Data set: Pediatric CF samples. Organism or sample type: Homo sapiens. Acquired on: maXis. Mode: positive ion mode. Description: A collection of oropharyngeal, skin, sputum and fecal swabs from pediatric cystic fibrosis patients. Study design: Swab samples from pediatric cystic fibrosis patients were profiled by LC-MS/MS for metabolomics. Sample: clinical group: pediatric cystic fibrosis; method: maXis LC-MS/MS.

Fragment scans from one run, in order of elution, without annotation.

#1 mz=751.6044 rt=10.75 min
peak_list = [(115.0736, 3), (147.1132, 4), (177.1119, 4), (229.1981, 3), (231.1349, 3), (283.1823, 4), (283.2595, 3), (291.1863, 3), (309.2766, 10), (310.2793, 7), (311.2954, 17), (321.2104, 3), (329.1157, 4), (330.3044, 3), (366.1394, 3), (443.3333, 3), (614.4872, 2), (748.5781, 3), (748.8333, 2), (749.5406, 6), (749.5966, 5), (751.6039, 100)]

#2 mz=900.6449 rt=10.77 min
peak_list = [(87.0451, 23), (117.0906, 49), (157.1224, 50), (175.1329, 85), (186.1215, 28), (215.1448, 41), (233.1727, 100), (244.1656, 24), (264.1816, 23), (273.1835, 47), (291.2152, 57), (292.2188, 24), (302.2069, 29), (313.1935, 22), (425.3088, 23), (447.2874, 40), (505.3265, 28), (621.4140, 41), (897.6758, 46), (898.1586, 29), (898.6816, 24), (900.6473, 84)]

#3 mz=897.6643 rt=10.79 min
peak_list = [(99.0812, 33), (117.0889, 77), (157.1214, 84), (159.1399, 34), (175.1324, 100), (195.1497, 29), (206.1396, 30), (215.1463, 41), (233.1747, 87), (244.1631, 47), (273.1843, 31), (302.2055, 73), (307.2669, 35), (349.2614, 28), (407.2924, 50), (447.2897, 46), (621.4127, 29), (679.4556, 40), (737.5007, 31), (894.7173, 51), (895.7067, 34), (897.6738, 90)]

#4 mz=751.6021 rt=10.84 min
peak_list = [(149.1302, 3), (163.1293, 2), (171.1071, 2), (253.2119, 3), (284.2608, 3), (291.2022, 2), (309.2733, 13), (310.2819, 6), (311.2870, 9), (312.2934, 3), (312.3141, 3), (397.3057, 3), (451.3091, 2), (465.3370, 3), (711.5138, 3), (747.6500, 4), (748.5623, 3), (748.5883, 4), (749.5338, 5), (749.5731, 6), (749.6321, 5), (751.6020, 100)]

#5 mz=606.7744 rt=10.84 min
peak_list = [(108.0844, 31), (117.0907, 71), (157.1037, 36), (157.1188, 50), (175.1306, 74), (216.1474, 29), (233.1732, 60), (244.1683, 30), (319.1926, 35), (331.2107, 28), (387.2293, 31), (389.2468, 96), (438.2792, 34), (445.2871, 36), (447.2960, 65), (467.3079, 31), (505.3320, 100), (561.3658, 27), (563.3728, 75), (564.3813, 39), (603.4600, 42), (604.4579, 29)]

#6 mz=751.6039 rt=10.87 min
peak_list = [(89.0626, 3), (117.0933, 2), (133.0991, 3), (190.1017, 3), (193.1571, 2), (291.2138, 2), (299.1761, 3), (309.2767, 10), (310.2819, 9), (311.2888, 8), (312.2981, 4), (447.3019, 3), (459.2837, 2), (465.3805, 3), (497.3243, 3), (583.4236, 2), (747.5903, 3), (748.5359, 3), (748.6398, 2), (749.5200, 7), (749.5967, 10), (751.6021, 100)]

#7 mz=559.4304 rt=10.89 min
peak_list = [(105.0709, 1), (109.1062, 1), (133.0990, 2), (161.1328, 2), (192.1453, 2), (255.1414, 1), (260.1364, 1), (261.1510, 3), (262.1454, 1), (273.1500, 2), (275.1602, 100), (275.2019, 4), (276.1628, 16), (301.1636, 2), (303.1880, 8), (304.2043, 3), (309.2705, 1), (484.3699, 1), (488.3868, 1), (497.3431, 2), (557.4190, 9), (559.4225, 12)]

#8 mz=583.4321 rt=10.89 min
peak_list = [(107.0834, 9), (121.1025, 8), (135.0056, 8), (135.1148, 10), (147.1144, 8), (192.1477, 7), (245.1885, 8), (275.1570, 32), (282.2776, 14), (299.1605, 100), (300.1667, 15), (301.1750, 26), (303.1942, 9), (327.1993, 10), (337.1034, 11), (377.3045, 9), (379.3296, 9), (497.3922, 10), (580.4448, 12), (581.4288, 14), (581.4717, 10), (583.4303, 84)]

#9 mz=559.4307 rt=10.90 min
peak_list = [(81.0697, 3), (107.0824, 4), (111.0767, 3), (124.0854, 3), (151.1081, 3), (157.0964, 2), (185.1252, 2), (193.1632, 4), (211.1507, 2), (261.1417, 6), (275.1220, 3), (275.1611, 100), (276.1668, 20), (277.1674, 3), (297.2452, 2), (301.1753, 6), (303.1906, 5), (411.3502, 3), (497.3940, 4), (498.3766, 2), (557.4146, 6), (559.4366, 19)]

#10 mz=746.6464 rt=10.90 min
peak_list = [(121.1002, 2), (205.1205, 2), (262.2506, 11), (263.2586, 2), (309.2773, 100), (310.2807, 15), (311.2880, 10), (336.2613, 2), (337.1018, 2), (354.3060, 2), (389.2406, 2), (395.2986, 2), (438.2895, 2), (465.3719, 3), (546.5065, 2), (562.5104, 2), (680.4927, 3), (743.5570, 3), (744.5009, 5), (744.5558, 5), (744.8381, 4), (746.6393, 9)]

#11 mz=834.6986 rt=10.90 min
peak_list = [(95.0872, 4), (183.2096, 4), (227.1332, 4), (271.2556, 4), (273.1826, 3), (309.2762, 100), (310.2825, 21), (525.3515, 4), (548.3983, 3), (634.5740, 5), (635.4755, 3), (738.4923, 3), (764.5576, 16), (765.5606, 8), (765.6283, 3), (766.5718, 7), (830.6429, 4), (831.5577, 3), (831.6099, 3), (831.6683, 5), (832.6589, 4), (834.6934, 24)]

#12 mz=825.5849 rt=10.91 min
peak_list = [(93.0696, 5), (135.1147, 6), (229.1480, 5), (235.1272, 6), (365.1335, 24), (366.1296, 7), (438.8068, 6), (475.3000, 6), (483.3905, 12), (545.3313, 6), (558.4229, 5), (629.4484, 5), (643.4303, 8), (764.5752, 8), (822.5628, 13), (822.6130, 6), (822.6459, 6), (822.9049, 11), (823.2269, 6), (823.5652, 23), (823.6639, 14), (825.5853, 100)]

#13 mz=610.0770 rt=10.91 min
peak_list = [(117.0894, 28), (175.1319, 35), (186.1229, 16), (233.1758, 23), (291.2141, 24), (313.1979, 19), (331.2162, 20), (337.1013, 19), (380.2458, 15), (389.2514, 56), (438.2858, 20), (447.2888, 40), (496.8253, 16), (503.3105, 21), (505.3356, 30), (506.3339, 21), (516.3381, 16), (563.3764, 44), (564.3904, 15), (607.4784, 50), (608.4758, 29), (610.0777, 100)]

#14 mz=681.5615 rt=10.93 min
peak_list = [(151.1078, 2), (202.9648, 3), (221.1115, 2), (243.0977, 2), (259.1238, 2), (261.1103, 2), (283.2599, 7), (284.2661, 8), (285.2654, 2), (337.1028, 42), (338.1083, 9), (339.1025, 3), (365.1353, 100), (365.2937, 2), (366.1364, 18), (367.1422, 4), (401.2250, 4), (437.3481, 2), (643.4243, 2), (679.4659, 2), (679.5515, 12), (681.5604, 100)]

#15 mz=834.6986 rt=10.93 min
peak_list = [(117.0892, 5), (191.1835, 3), (271.2521, 4), (273.2770, 3), (283.1735, 3), (309.2777, 100), (310.2823, 25), (311.2856, 3), (315.2868, 4), (353.2984, 3), (617.5630, 3), (635.4613, 3), (653.5910, 3), (764.5616, 22), (765.5577, 11), (766.5715, 6), (831.5970, 4), (831.6819, 4), (832.6152, 4), (832.6827, 5), (833.0688, 3), (834.7009, 22)]

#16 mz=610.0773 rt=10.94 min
peak_list = [(117.0938, 19), (175.1324, 22), (186.1234, 25), (211.0945, 11), (244.1662, 12), (247.8311, 11), (273.1883, 11), (313.1951, 16), (327.1929, 21), (329.2047, 13), (331.2040, 17), (389.2459, 37), (409.2706, 21), (438.2885, 27), (447.2908, 45), (503.3194, 12), (505.3337, 22), (563.3718, 17), (607.4680, 42), (607.5220, 17), (608.4720, 29), (610.0797, 100)]

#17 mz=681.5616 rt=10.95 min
peak_list = [(135.1142, 2), (243.0966, 2), (267.1166, 3), (283.2576, 5), (284.2686, 7), (285.2669, 2), (337.1027, 31), (338.1038, 9), (365.1352, 75), (366.1362, 19), (367.1421, 4), (399.2180, 2), (401.2244, 8), (427.2057, 2), (545.4066, 2), (608.4389, 1), (643.4501, 1), (678.5214, 2), (678.6022, 2), (679.4378, 2), (679.5431, 12), (681.5625, 100)]

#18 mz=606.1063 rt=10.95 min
peak_list = [(117.0908, 41), (157.1212, 17), (175.1312, 44), (233.1717, 33), (244.1589, 12), (291.2126, 17), (319.1869, 60), (365.1332, 27), (380.2373, 12), (389.2510, 40), (409.2692, 12), (429.2818, 13), (438.2908, 14), (445.2743, 13), (447.2953, 54), (448.2936, 19), (505.3317, 38), (506.3365, 11), (563.3707, 31), (564.3836, 16), (603.4565, 100), (604.4587, 32)]

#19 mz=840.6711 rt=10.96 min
peak_list = [(98.0684, 6), (115.0775, 6), (173.1198, 10), (175.1069, 8), (179.1435, 6), (195.1209, 6), (205.1215, 7), (227.1987, 100), (228.2042, 14), (233.1088, 6), (359.2648, 7), (502.3905, 8), (527.4077, 7), (528.4113, 8), (685.4940, 6), (737.5035, 7), (776.5893, 9), (837.5847, 9), (837.6356, 9), (838.5927, 8), (838.6343, 7), (840.6644, 62)]

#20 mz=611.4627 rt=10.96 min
peak_list = [(133.0999, 11), (135.0788, 9), (151.1136, 10), (309.2589, 9), (313.1996, 10), (315.1679, 9), (327.1928, 75), (328.1922, 13), (329.2059, 69), (330.2026, 9), (343.1830, 9), (409.7660, 11), (438.7872, 9), (505.3302, 9), (545.4103, 9), (563.3642, 15), (608.5366, 13), (608.7394, 15), (609.4114, 96), (609.4963, 29), (609.7457, 100), (611.4633, 84)]

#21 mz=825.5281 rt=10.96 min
peak_list = [(109.0657, 5), (227.1444, 7), (283.2598, 7), (309.2752, 4), (337.1072, 7), (352.1873, 4), (365.1360, 100), (366.1357, 22), (367.1423, 5), (483.3777, 24), (484.3763, 14), (485.3853, 5), (509.3966, 5), (764.5552, 6), (765.5562, 5), (822.2292, 5), (822.5608, 5), (822.6016, 4), (822.6815, 3), (823.2229, 5), (823.5588, 15), (823.6730, 5)]

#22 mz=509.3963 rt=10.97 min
peak_list = [(109.1068, 7), (134.0984, 7), (149.0950, 8), (159.1113, 6), (214.1807, 7), (225.1602, 5), (227.1416, 100), (228.1424, 18), (241.1641, 6), (256.2820, 6), (282.2308, 8), (294.2400, 6), (306.2499, 5), (364.1296, 5), (365.1383, 16), (419.0309, 5), (443.3528, 6)]

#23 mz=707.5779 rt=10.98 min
peak_list = [(109.1023, 2), (167.0672, 2), (189.1533, 2), (227.2034, 3), (243.1721, 2), (283.2664, 2), (308.2672, 2), (309.2761, 5), (310.2809, 12), (311.2899, 11), (312.2978, 2), (313.3079, 3), (349.2124, 2), (365.1358, 91), (366.1395, 17), (367.1450, 3), (606.4527, 2), (704.5056, 6), (704.5455, 5), (705.4339, 2), (705.5136, 6), (707.5814, 100)]

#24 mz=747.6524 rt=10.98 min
peak_list = [(105.0692, 2), (177.1115, 2), (183.2132, 1), (251.0916, 2), (262.2518, 5), (263.2554, 4), (271.2611, 2), (309.2773, 100), (310.2811, 22), (311.2879, 5), (335.2883, 2), (337.1041, 2), (465.3709, 2), (489.3227, 2), (548.5203, 1), (743.5637, 1), (744.5975, 2), (744.8582, 1), (745.1872, 4), (745.5198, 4), (745.5684, 5), (747.6442, 4)]

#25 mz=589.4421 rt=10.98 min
peak_list = [(95.0519, 2), (119.0922, 3), (125.1030, 3), (133.0940, 3), (145.0963, 4), (147.1184, 5), (165.1246, 3), (169.1012, 3), (199.1715, 4), (217.1198, 6), (283.2653, 3), (284.2678, 3), (303.1564, 3), (305.1716, 100), (306.1748, 18), (311.2102, 4), (319.1920, 4), (333.2043, 6), (587.4598, 8), (587.4991, 4), (587.5416, 3), (589.4395, 28)]

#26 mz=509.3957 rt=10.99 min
peak_list = [(93.0743, 7), (95.0856, 4), (98.9823, 6), (111.0776, 5), (114.0972, 5), (119.0502, 5), (121.1029, 8), (149.1322, 6), (157.1046, 6), (167.1086, 4), (190.1689, 4), (196.1446, 6), (227.1401, 100), (228.1454, 12), (229.1628, 5), (239.2357, 4), (253.0715, 8), (256.2604, 9), (278.2448, 4), (283.2705, 4), (367.1347, 6), (381.3237, 4)]

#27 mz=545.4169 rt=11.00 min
peak_list = [(123.0448, 5), (137.0806, 5), (159.1178, 5), (199.1730, 14), (226.9454, 5), (233.1141, 94), (234.1246, 11), (235.1251, 10), (243.1347, 5), (251.1242, 9), (261.1426, 19), (263.1613, 18), (264.1661, 6), (274.1884, 6), (284.2594, 6), (337.1027, 12), (338.1047, 7), (379.2072, 7), (542.4583, 5), (543.3909, 8), (543.4404, 9), (545.4201, 100)]

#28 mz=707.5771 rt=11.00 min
peak_list = [(153.1010, 2), (214.1248, 3), (227.1971, 7), (243.0897, 2), (309.2751, 11), (310.2793, 11), (311.2931, 11), (365.1349, 95), (366.1395, 21), (367.1335, 4), (385.2262, 3), (387.3061, 2), (395.2573, 2), (427.2865, 3), (691.5019, 2), (703.5065, 3), (704.5036, 4), (704.5626, 2), (705.4888, 4), (705.5298, 5), (705.5728, 3), (707.5798, 100)]

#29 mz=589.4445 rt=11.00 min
peak_list = [(109.0700, 4), (149.0954, 5), (223.0944, 3), (261.1830, 4), (283.2722, 3), (284.2612, 3), (291.1528, 3), (291.1869, 4), (302.1808, 4), (303.1947, 6), (304.2006, 4), (305.1725, 100), (306.1756, 17), (307.1767, 5), (311.1973, 10), (319.1662, 3), (333.2014, 5), (457.3697, 5), (503.4077, 3), (587.4302, 15), (587.5560, 5), (589.4395, 40)]

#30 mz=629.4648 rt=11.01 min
peak_list = [(161.1292, 5), (175.1093, 6), (179.1400, 6), (233.0785, 38), (243.1297, 9), (283.2613, 100), (284.2647, 6), (285.1855, 6), (307.2595, 6), (319.1880, 15), (325.1970, 9), (343.1851, 7), (345.2015, 34), (347.2164, 13), (371.2538, 11), (373.2340, 11), (425.3792, 11), (427.2935, 7), (585.4437, 6), (626.4445, 5), (626.5077, 7), (627.4701, 26)]

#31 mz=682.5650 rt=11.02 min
peak_list = [(163.1100, 3), (179.1050, 3), (195.1371, 3), (243.1046, 6), (253.1453, 3), (329.2108, 3), (337.1034, 40), (338.1071, 14), (343.2250, 4), (365.1337, 100), (366.1388, 40), (367.1414, 11), (383.2507, 4), (399.2144, 3), (400.2042, 3), (401.2263, 5), (403.2455, 4), (483.3851, 3), (527.4080, 5), (679.5455, 30), (680.5544, 21), (682.5652, 70)]

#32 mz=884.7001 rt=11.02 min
peak_list = [(157.1185, 14), (175.1343, 13), (186.1237, 6), (200.1259, 6), (227.1991, 100), (228.2060, 18), (233.1754, 10), (265.1567, 6), (283.2623, 8), (365.1331, 8), (417.2384, 6), (475.2693, 8), (489.3251, 6), (540.4365, 9), (545.4100, 11), (591.3776, 6), (737.5192, 7), (881.2651, 8), (881.5984, 16), (881.6884, 13), (882.7039, 7), (884.7047, 44)]

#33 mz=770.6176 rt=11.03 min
peak_list = [(125.0956, 7), (151.1043, 5), (196.1229, 4), (207.1381, 5), (207.1812, 5), (221.1049, 5), (270.1909, 5), (283.2585, 5), (285.2752, 12), (329.2540, 6), (337.1096, 16), (412.3878, 4), (494.3740, 4), (554.3533, 5), (607.4480, 5), (766.5765, 10), (767.6002, 49), (768.6061, 31), (768.6871, 7), (768.7859, 5), (768.9197, 5), (770.6171, 100)]

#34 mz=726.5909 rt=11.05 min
peak_list = [(121.1009, 5), (177.0893, 3), (255.1545, 4), (261.2578, 3), (262.2511, 6), (283.2585, 7), (284.2603, 5), (317.2039, 3), (351.2174, 5), (380.2433, 6), (447.2867, 8), (469.2868, 7), (496.3170, 3), (496.8216, 3), (505.3259, 4), (546.5177, 3), (621.4125, 5), (655.4908, 4), (722.6210, 4), (723.5641, 32), (724.5714, 39), (726.5923, 100)]

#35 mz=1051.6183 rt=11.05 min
peak_list = [(226.9490, 6), (245.2013, 4), (264.1808, 6), (305.1767, 3), (305.2368, 5), (309.1991, 4), (355.1870, 4), (361.2748, 4), (407.3649, 4), (447.2295, 4), (453.0270, 8), (639.2569, 4), (640.2219, 6), (826.4027, 4), (950.6968, 4), (957.5825, 5), (995.5506, 4), (1001.9252, 4), (1047.6919, 4), (1049.5994, 37), (1049.6637, 10), (1051.6233, 100)]

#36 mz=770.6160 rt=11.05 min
peak_list = [(121.1064, 4), (135.0796, 4), (149.1145, 5), (151.1070, 4), (177.1081, 5), (203.1838, 4), (207.1279, 4), (229.1566, 7), (233.1613, 7), (283.2619, 13), (284.2634, 6), (285.2599, 4), (337.1009, 14), (395.3574, 6), (398.2644, 4), (513.3911, 5), (527.6187, 6), (767.5997, 53), (767.7789, 6), (768.5477, 11), (768.5967, 47), (770.6157, 100)]

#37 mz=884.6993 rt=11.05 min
peak_list = [(133.1047, 10), (138.0884, 9), (139.1133, 12), (175.1346, 16), (183.2088, 14), (191.1055, 10), (221.1403, 21), (227.1992, 100), (227.2458, 13), (228.2084, 21), (233.1731, 19), (254.2336, 9), (271.2641, 11), (283.2643, 19), (315.1546, 9), (316.2023, 10), (475.2810, 10), (539.3996, 12), (724.6388, 11), (881.6220, 23), (882.6257, 24), (884.7050, 87)]

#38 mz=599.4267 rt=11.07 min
peak_list = [(123.0776, 7), (151.1111, 15), (159.0720, 8), (167.1073, 8), (201.0877, 6), (215.1777, 9), (239.1422, 4), (261.1779, 8), (262.1830, 6), (279.2020, 4), (309.2787, 5), (315.1509, 12), (317.1703, 7), (319.1859, 100), (343.2285, 15), (411.3528, 10), (443.3503, 91), (444.3502, 28), (445.3503, 5), (485.3576, 27), (486.3592, 6), (501.3904, 6)]

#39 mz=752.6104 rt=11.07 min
peak_list = [(133.0828, 3), (135.1175, 3), (138.1324, 3), (149.1386, 3), (151.0954, 3), (197.1201, 3), (209.1528, 3), (227.1982, 57), (228.1994, 7), (252.0850, 4), (267.1622, 4), (281.2422, 3), (309.2747, 6), (310.2852, 3), (311.2864, 5), (317.1702, 4), (319.1451, 3), (359.2820, 3), (516.3299, 3), (749.5623, 5), (750.6030, 4), (752.6058, 100)]

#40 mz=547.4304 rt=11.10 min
peak_list = [(124.0863, 5), (135.0787, 4), (136.1237, 4), (149.1349, 3), (185.1061, 6), (233.1244, 5), (234.1134, 4), (235.1288, 100), (236.1339, 12), (238.1014, 3), (259.1252, 4), (261.1432, 5), (337.0984, 23), (359.2720, 6), (446.3693, 8), (477.3538, 4), (544.3851, 4), (544.4312, 6), (545.3218, 6), (545.3602, 5), (545.4105, 31), (547.4290, 26)]

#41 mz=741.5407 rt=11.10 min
peak_list = [(115.0749, 52), (117.0915, 50), (157.1158, 26), (175.1335, 100), (215.1395, 29), (233.1720, 61), (262.2506, 45), (291.2169, 26), (447.2908, 27), (483.3435, 24), (544.5082, 38), (545.5114, 25), (562.5172, 45), (563.3808, 33), (563.5232, 22), (621.4172, 27), (679.4602, 51), (724.5685, 32), (737.4912, 29), (738.6000, 24), (739.5757, 45), (741.5499, 40)]

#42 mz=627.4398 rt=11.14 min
peak_list = [(117.0882, 14), (159.1350, 15), (175.1330, 18), (224.1669, 16), (233.1767, 21), (244.1627, 15), (283.2577, 15), (301.2066, 18), (307.2630, 43), (319.1940, 17), (331.2065, 16), (387.2293, 15), (398.2753, 17), (447.2911, 25), (489.3893, 18), (503.3121, 14), (505.3328, 26), (506.3433, 17), (561.3573, 14), (563.3695, 37), (624.4694, 25), (625.4830, 100)]

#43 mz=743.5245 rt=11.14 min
peak_list = [(115.0763, 12), (117.0929, 16), (157.1191, 14), (175.1325, 15), (215.1444, 7), (233.1801, 7), (273.1855, 12), (291.2121, 8), (309.2773, 100), (310.2829, 11), (397.3838, 7), (447.2930, 8), (503.3111, 7), (505.3290, 9), (544.4995, 10), (562.5133, 9), (563.3730, 13), (679.4629, 11), (724.5627, 9), (737.5026, 9), (738.5159, 7), (741.5558, 22)]

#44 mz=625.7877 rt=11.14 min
peak_list = [(95.0873, 24), (115.0764, 30), (117.0897, 49), (119.0865, 14), (157.1235, 19), (173.1168, 15), (175.1333, 40), (185.1147, 14), (186.1190, 19), (211.0923, 34), (233.1748, 25), (279.1950, 15), (323.2595, 18), (329.1940, 14), (445.2884, 14), (447.2864, 39), (505.3289, 39), (563.3641, 20), (619.4033, 20), (622.4233, 15), (623.4661, 100), (623.5270, 25)]

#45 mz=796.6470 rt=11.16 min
peak_list = [(117.0902, 4), (127.1458, 2), (133.0936, 2), (161.1212, 3), (227.1998, 100), (228.2023, 18), (261.1410, 2), (271.2223, 3), (283.2641, 2), (284.2648, 3), (291.2168, 3), (309.2751, 4), (311.2931, 4), (315.2900, 2), (359.2806, 2), (365.1378, 2), (447.2938, 2), (679.4771, 2), (737.4911, 2), (793.5468, 3), (793.6028, 4), (796.6410, 44)]

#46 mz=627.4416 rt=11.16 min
peak_list = [(117.0915, 54), (175.1321, 91), (186.1264, 32), (215.1412, 37), (233.0737, 41), (233.1761, 36), (291.2130, 27), (307.2574, 40), (387.2329, 27), (389.2527, 48), (390.2507, 30), (391.2635, 26), (438.2895, 44), (447.2928, 94), (503.3157, 71), (505.3245, 45), (563.3754, 75), (564.3726, 43), (621.4091, 67), (622.4373, 31), (624.4830, 36), (625.4833, 100)]

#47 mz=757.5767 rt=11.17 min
peak_list = [(119.0839, 9), (123.1221, 7), (195.1274, 7), (227.2002, 20), (228.2003, 14), (277.1437, 6), (306.2174, 7), (323.2543, 7), (411.3596, 6), (429.2523, 6), (445.2263, 19), (497.2945, 6), (521.3425, 7), (637.2908, 7), (688.5851, 6), (701.5227, 6), (753.5707, 7), (753.6230, 18), (754.5791, 16), (754.6304, 19), (755.5654, 20), (757.5778, 100)]

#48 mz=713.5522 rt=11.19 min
peak_list = [(208.1419, 4), (227.2003, 15), (228.2001, 16), (307.2555, 10), (309.2740, 5), (323.2546, 15), (329.2074, 6), (338.1065, 7), (367.1394, 5), (453.2983, 5), (454.3018, 5), (455.3217, 4), (497.2768, 4), (645.4431, 9), (646.4587, 5), (709.5786, 7), (710.5095, 4), (710.5519, 13), (710.5859, 15), (711.5200, 14), (711.5936, 15), (713.5483, 100)]

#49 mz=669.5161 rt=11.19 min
peak_list = [(93.0743, 20), (153.0512, 22), (163.1098, 18), (227.1892, 25), (279.2306, 25), (283.2633, 29), (307.2634, 17), (311.2930, 40), (319.1871, 17), (323.2559, 41), (325.1924, 62), (332.2347, 20), (365.1333, 100), (366.1343, 27), (385.2373, 80), (386.2345, 35), (387.2550, 26), (411.2501, 26), (666.5682, 54), (667.4849, 29), (667.5215, 59), (667.5734, 31)]

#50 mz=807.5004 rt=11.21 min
peak_list = [(111.1154, 1), (117.0904, 2), (133.0849, 1), (177.1155, 1), (277.2130, 1), (283.2633, 9), (284.2672, 2), (323.2587, 2), (325.2653, 1), (337.1026, 27), (338.1092, 8), (339.1114, 1), (381.2624, 3), (382.2629, 1), (493.3827, 100), (493.5511, 1), (494.3881, 37), (495.3392, 1), (495.3906, 7), (549.4342, 1), (805.5612, 2), (805.5958, 1)]

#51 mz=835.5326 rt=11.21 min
peak_list = [(149.1271, 1), (157.0969, 2), (227.1993, 4), (309.2786, 5), (310.2762, 2), (311.2894, 1), (365.1339, 66), (366.1411, 10), (367.1348, 2), (381.2670, 3), (429.2816, 1), (493.3248, 1), (493.3843, 100), (494.3870, 21), (495.3924, 6), (496.4033, 2), (518.4295, 1), (765.5854, 2), (832.6093, 2), (832.6870, 2), (833.6216, 3), (833.6976, 4)]

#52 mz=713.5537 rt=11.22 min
peak_list = [(81.0684, 4), (105.0677, 4), (109.0601, 4), (151.1124, 4), (152.1204, 3), (205.0813, 4), (217.1297, 4), (227.1994, 20), (228.2071, 12), (229.1048, 4), (282.2811, 4), (323.2586, 7), (324.2530, 5), (333.2081, 4), (414.2971, 4), (429.2580, 8), (455.3325, 3), (709.5875, 5), (710.5932, 8), (711.5367, 8), (711.6042, 8), (713.5505, 100)]

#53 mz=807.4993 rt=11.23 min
peak_list = [(283.2599, 8), (337.1021, 34), (338.1042, 6), (339.1124, 2), (381.2594, 6), (382.2571, 2), (493.3839, 100), (493.4590, 1), (494.3865, 32), (495.3916, 4), (748.5740, 1), (805.6266, 2)]

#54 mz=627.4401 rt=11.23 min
peak_list = [(117.0903, 67), (175.1315, 32), (186.1246, 37), (197.1134, 30), (215.1470, 18), (233.1734, 73), (255.1581, 18), (291.2143, 25), (313.1941, 31), (380.2401, 23), (389.2491, 59), (409.2614, 20), (438.2818, 20), (447.2959, 55), (448.2926, 16), (467.3058, 25), (505.3328, 61), (506.3401, 29), (563.3738, 100), (621.4210, 60), (622.4177, 19), (625.4886, 77)]

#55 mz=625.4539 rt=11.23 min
peak_list = [(115.0733, 24), (117.0920, 61), (157.1098, 30), (175.1324, 100), (186.1217, 50), (215.1437, 25), (233.1747, 39), (273.1839, 25), (331.2091, 38), (342.2200, 21), (389.2520, 59), (438.2836, 28), (447.2912, 95), (448.2993, 22), (503.3192, 25), (505.3293, 76), (563.3711, 66), (564.3867, 22), (621.4194, 72), (622.4125, 21), (623.4564, 28), (623.5182, 27)]

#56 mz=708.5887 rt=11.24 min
peak_list = [(89.0602, 4), (119.0886, 2), (177.1169, 2), (178.1186, 3), (227.1994, 100), (228.2025, 12), (229.2036, 2), (235.1720, 3), (236.1832, 2), (271.2202, 2), (272.2294, 3), (295.2469, 2), (311.2888, 5), (312.3008, 4), (365.1337, 65), (366.1377, 13), (395.2364, 2), (427.2407, 2), (539.3524, 2), (705.5609, 3), (706.5513, 2), (708.5840, 60)]

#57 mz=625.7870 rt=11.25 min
peak_list = [(115.0746, 23), (117.0895, 58), (157.1205, 37), (175.1336, 100), (186.1235, 46), (233.1730, 60), (291.2178, 43), (313.2010, 23), (331.2079, 19), (371.2363, 23), (380.2471, 25), (389.2478, 58), (409.2658, 37), (447.2896, 94), (467.3073, 19), (505.3401, 56), (561.3585, 23), (563.3679, 67), (621.4152, 48), (622.4217, 30), (623.4800, 22), (623.5172, 28)]

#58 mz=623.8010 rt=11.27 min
peak_list = [(115.0741, 27), (117.0902, 42), (157.1223, 33), (175.1326, 100), (186.1246, 18), (227.2014, 26), (228.2044, 21), (233.1720, 65), (291.2164, 24), (292.2166, 16), (331.2150, 23), (380.2432, 16), (389.2474, 65), (445.2724, 23), (447.2932, 87), (467.3047, 16), (496.3247, 19), (505.3329, 69), (506.3409, 18), (563.3742, 61), (621.4187, 75), (621.5364, 25)]

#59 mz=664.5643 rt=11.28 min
peak_list = [(96.0440, 2), (102.1331, 3), (137.0992, 3), (159.1184, 3), (193.1291, 3), (227.1985, 100), (228.2025, 9), (243.1716, 3), (255.2447, 2), (311.2871, 4), (325.1940, 2), (361.2341, 3), (365.1394, 3), (366.1306, 5), (383.2129, 7), (385.2215, 2), (496.8332, 2), (599.4554, 5), (661.4675, 7), (662.4733, 5), (662.5247, 3), (664.5618, 54)]

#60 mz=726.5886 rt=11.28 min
peak_list = [(133.0894, 4), (193.1176, 5), (215.1399, 3), (245.2339, 4), (262.2534, 54), (263.2583, 17), (280.2658, 4), (284.2631, 3), (285.2665, 3), (309.2714, 4), (365.1395, 4), (396.2890, 3), (399.2524, 4), (411.2778, 4), (471.3086, 3), (528.5178, 5), (530.5352, 5), (546.5214, 7), (708.5674, 6), (723.5699, 30), (724.5723, 14), (726.5920, 100)]
